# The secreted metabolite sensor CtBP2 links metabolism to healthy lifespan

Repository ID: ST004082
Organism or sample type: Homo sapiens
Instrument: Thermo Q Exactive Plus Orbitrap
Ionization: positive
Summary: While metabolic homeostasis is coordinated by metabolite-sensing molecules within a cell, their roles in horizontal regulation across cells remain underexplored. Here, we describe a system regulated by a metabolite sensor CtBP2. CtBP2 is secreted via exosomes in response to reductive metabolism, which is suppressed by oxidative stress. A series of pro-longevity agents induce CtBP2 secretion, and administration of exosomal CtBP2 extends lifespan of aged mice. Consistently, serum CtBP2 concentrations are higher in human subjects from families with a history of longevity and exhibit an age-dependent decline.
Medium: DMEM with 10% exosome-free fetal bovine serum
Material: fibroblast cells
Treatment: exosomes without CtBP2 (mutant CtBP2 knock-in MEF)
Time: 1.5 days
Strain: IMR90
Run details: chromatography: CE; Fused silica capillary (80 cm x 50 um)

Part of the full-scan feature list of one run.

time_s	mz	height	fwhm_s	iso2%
664	135.026	1.8e4	5	-
665	88.022	1.4e5	5	4
665	504.179	2.0e4	7	-
665	394.127	1.3e4	6	-
667	104.071	2.8e4	9	-
667	194.102	1.9e4	5	-
667	268.562	1.5e4	6	-
668	219.097	2.2e4	4	-
669	118.086	1.2e5	2	-
669	251.123	4.5e4	5	-
669	141.091	1.6e4	5	-
669	74.096	5.7e4	247	-
669	167.013	3.7e4	144	-
669	113.060	1.4e4	18	-
669	221.577	1.3e4	6	-
671	399.779	3.9e4	6	-
671	599.165	2.1e4	6	-
672	118.086	1.3e5	7	-
673	141.091	1.6e4	3	-
673	460.676	9.7e4	5	-
673	113.060	1.3e4	7	-
675	215.128	2.0e4	50	-
675	467.684	1.5e4	6	-
676	398.068	1.5e4	6	-
676	252.107	4.4e4	5	-
676	148.043	2.3e4	5	-
676	192.086	1.9e4	5	-
678	69.113	4.6e4	73	-
678	220.081	1.5e4	5	-
679	87.080	3.7e4	37	-
680	475.682	2.2e4	5	-
681	481.700	4.3e4	5	-
681	99.044	1.3e4	117	-
681	141.091	1.6e4	9	-
681	113.060	1.2e4	10	-
682	482.689	2.4e4	6	-
682	268.102	1.2e4	7	-
682	321.598	6.5e4	8	-
682	422.122	1.2e4	6	-
683	488.708	2.7e4	6	-
